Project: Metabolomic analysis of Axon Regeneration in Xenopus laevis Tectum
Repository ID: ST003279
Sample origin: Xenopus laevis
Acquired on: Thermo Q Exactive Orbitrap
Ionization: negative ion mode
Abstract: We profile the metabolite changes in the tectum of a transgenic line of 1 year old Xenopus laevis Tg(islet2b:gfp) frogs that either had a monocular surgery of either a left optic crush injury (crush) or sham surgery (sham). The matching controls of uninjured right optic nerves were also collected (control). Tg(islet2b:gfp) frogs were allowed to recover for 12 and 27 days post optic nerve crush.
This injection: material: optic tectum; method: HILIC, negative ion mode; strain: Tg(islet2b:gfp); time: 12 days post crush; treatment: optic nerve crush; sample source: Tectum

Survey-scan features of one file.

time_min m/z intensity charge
4.65 204.9437 1.4e4 -
4.65 195.8394 1.4e4 -
4.65 184.8860 1.3e4 -
4.65 299.8663 1.3e4 -
4.65 185.8651 1.1e4 -
4.65 188.9327 1.1e4 -
4.65 284.0811 1.1e4 -
4.65 197.7913 1.1e4 -
4.65 197.8229 1.0e4 -
4.65 138.0047 9.9e3 -
4.65 91.8758 9.4e3 -
4.65 170.8720 9.1e3 -
4.65 227.7937 8.5e3 -
4.65 195.7946 8.0e3 -
4.65 87.7188 7.9e3 -
4.65 500.7263 5.6e3 -
4.67 195.8060 6.0e4 -
4.67 199.7997 4.9e4 -
4.67 172.0931 1.2e4 -
4.67 288.0881 7.9e3 -
4.71 138.8592 7.0e4 -
4.71 499.7237 6.6e4 -
4.71 199.8099 4.6e4 -
4.71 197.8033 4.4e4 -
4.71 162.8352 3.5e4 -
4.71 199.8117 2.0e4 -
4.71 206.8398 1.7e4 -
4.71 156.0559 1.7e4 -
4.71 158.9779 1.5e4 -
4.71 215.8683 1.4e4 -
4.71 160.8457 1.3e4 -
4.71 789.4739 1.0e4 -
4.71 239.7604 8.9e3 -
4.71 131.0353 7.6e3 -
4.72 187.8605 9.7e4 -
4.72 168.8748 1.1e4 -
4.72 208.0701 8.4e3 -
4.72 166.8343 6.0e3 -
4.76 231.8181 5.8e3 -
4.78 87.7204 1.4e4 -
4.78 87.7225 8.2e3 -
4.81 325.1845 7.6e3 -
4.81 177.8648 7.3e3 -
4.85 199.8000 3.8e4 -
4.85 127.8690 6.7e3 -
4.86 439.6846 9.5e4 -
4.86 197.8036 9.4e4 -
4.86 443.6786 6.6e4 -
4.86 177.8442 5.0e4 -
4.86 467.7157 4.6e4 -
4.86 469.7129 4.5e4 -
4.86 179.8413 4.5e4 -
4.86 189.9311 4.4e4 -
4.86 413.6502 4.0e4 -
4.86 437.6876 4.0e4 -
4.86 92.9268 4.0e4 -
4.86 411.6531 3.7e4 -
4.86 182.8961 3.7e4 -
4.86 203.8440 3.2e4 -
4.86 471.7100 3.1e4 -
4.86 94.9239 3.0e4 -
4.86 161.8491 2.7e4 -
4.86 415.6474 2.7e4 -
4.86 105.0182 2.7e4 -
4.86 211.8305 2.5e4 -
4.86 445.6756 2.5e4 -
4.86 248.9606 2.5e4 -
4.86 163.8462 2.4e4 -
4.86 126.8800 2.4e4 -
4.86 181.8993 1.8e4 -
4.86 181.8384 1.8e4 -
4.86 409.6564 1.7e4 -
4.86 265.8511 1.7e4 -
4.86 416.6088 1.7e4 -
4.86 267.8482 1.6e4 -
4.86 104.9527 1.6e4 -
4.86 204.9436 1.5e4 -
4.86 465.7190 1.5e4 -
4.86 418.6056 1.4e4 -
4.86 473.7070 1.4e4 -
4.86 316.9482 1.2e4 -
4.86 417.6443 1.2e4 -
4.86 170.9435 1.1e4 -
4.86 420.6026 1.0e4 -
4.86 258.9161 9.5e3 -
4.86 248.8871 9.1e3 -
4.86 447.6728 9.1e3 -
4.86 96.9589 8.9e3 -
4.86 454.6769 8.5e3 -
4.86 150.8858 7.5e3 -
4.86 196.9466 6.5e3 -
4.86 239.7603 6.5e3 -
4.86 129.9748 5.8e3 -
4.86 635.8177 5.6e3 -
4.86 238.9317 5.4e3 -
4.86 199.8144 5.3e3 -
4.86 183.8477 5.2e3 -
4.88 217.8598 1.2e4 -
4.88 188.9327 5.7e3 -
4.88 297.8693 5.0e3 -
